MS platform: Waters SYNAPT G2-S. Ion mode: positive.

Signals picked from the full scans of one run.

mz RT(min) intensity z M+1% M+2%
219.138 2.34 5.9e2 - - -
156.087 2.34 5.4e2 - - -
258.111 2.34 5.2e2 - - -
191.142 2.34 5.2e2 - - -
234.093 2.34 5.1e2 - - -
449.105 2.36 2.6e3 1 34 -
301.138 2.36 2.3e3 - - -
283.127 2.36 1.9e3 1 20 -
204.068 2.36 1.5e3 - - -
181.032 2.36 1.2e3 - - -
141.065 2.36 8.9e2 - - -
221.080 2.36 7.2e2 - - -
513.092 2.36 6.4e2 - - -
206.080 2.37 2.3e3 - - -
154.086 2.37 1.3e3 - - -
208.063 2.37 6.5e2 - - -
109.039 2.37 5.1e2 - - -
364.123 2.39 7.7e2 - - -
218.117 2.39 6.6e2 - - -
188.093 2.39 5.6e2 - - -
655.161 2.39 5.4e2 - - -
125.095 2.39 5.3e2 - - -
137.070 2.41 1.3e3 - - -
197.006 2.41 9.3e2 - - -
136.039 2.41 7.1e2 - - -
450.110 2.41 7.0e2 - - -
688.198 2.41 6.0e2 - - -
802.214 2.41 5.3e2 - - -
283.130 2.43 1.9e3 - - -
394.147 2.43 1.3e3 - - -
300.142 2.43 1.2e3 - - -
160.042 2.43 1.1e3 - - -
137.059 2.43 1.0e3 - - -
355.049 2.43 1.0e3 - - -
147.091 2.43 7.8e2 - - -
282.132 2.45 2.2e3 - - -
235.132 2.45 9.3e2 - - -
113.054 2.45 8.6e2 - - -
324.153 2.45 7.5e2 - - -
190.106 2.45 7.1e2 - - -
476.138 2.45 6.9e2 - - -
799.735 2.47 1.7e3 2 70 -
178.088 2.47 1.6e3 - - -
128.070 2.47 9.3e2 - - -
112.075 2.47 7.3e2 - - -
791.723 2.47 7.2e2 2 87 -
424.194 2.47 6.1e2 - - -
210.148 2.47 5.3e2 - - -
254.101 2.47 5.2e2 - - -
720.713 2.49 1.6e3 2 60 -
223.107 2.49 9.0e2 - - -
253.154 2.49 8.7e2 - - -
493.165 2.49 6.0e2 - - -
314.090 2.51 1.4e3 - - -
133.031 2.51 9.9e2 - - -
144.138 2.51 7.5e2 - - -
164.070 2.51 7.1e2 - - -
168.065 2.51 6.0e2 - - -
231.140 2.51 5.8e2 - - -
633.680 2.51 5.4e2 2 104 -
152.070 2.52 2.7e3 - - -
791.222 2.52 1.9e3 1 33 -
186.075 2.52 1.6e3 - - -
368.167 2.52 9.7e2 1 29 -
712.201 2.52 8.4e2 2 78 -
211.107 2.52 8.1e2 - - -
190.143 2.52 7.9e2 - - -
641.692 2.52 7.7e2 2 64 -
687.190 2.52 6.4e2 - - -
197.128 2.52 6.1e2 - - -
310.163 2.52 6.0e2 - - -
165.055 2.52 6.0e2 - - -
228.122 2.52 5.3e2 - - -
239.138 2.54 1.8e3 - - -
125.070 2.54 1.2e3 - - -
111.091 2.54 7.7e2 - - -
267.079 2.54 6.6e2 - - -
113.023 2.56 1.9e3 - - -
154.097 2.56 1.2e3 - - -
835.244 2.56 9.1e2 - - -
267.133 2.56 8.3e2 - - -
162.091 2.56 7.4e2 - - -
116.107 2.56 6.8e2 - - -
249.124 2.56 6.0e2 - - -
188.070 2.56 5.2e2 - - -
274.105 2.56 5.2e2 - - -
134.096 2.57 2.0e3 - - -
230.138 2.57 1.6e3 - - -
299.159 2.57 8.9e2 - - -
132.081 2.57 5.5e2 - - -
275.076 2.59 6.9e2 - - -
246.169 2.59 6.3e2 - - -
240.159 2.59 6.1e2 - - -
307.122 2.59 5.8e2 - - -
164.056 2.61 8.7e2 - - -
238.126 2.61 5.3e2 - - -
687.199 2.63 1.5e3 - - -
140.106 2.63 1.0e3 - - -
156.065 2.63 8.4e2 - - -
146.096 2.63 7.7e2 - - -
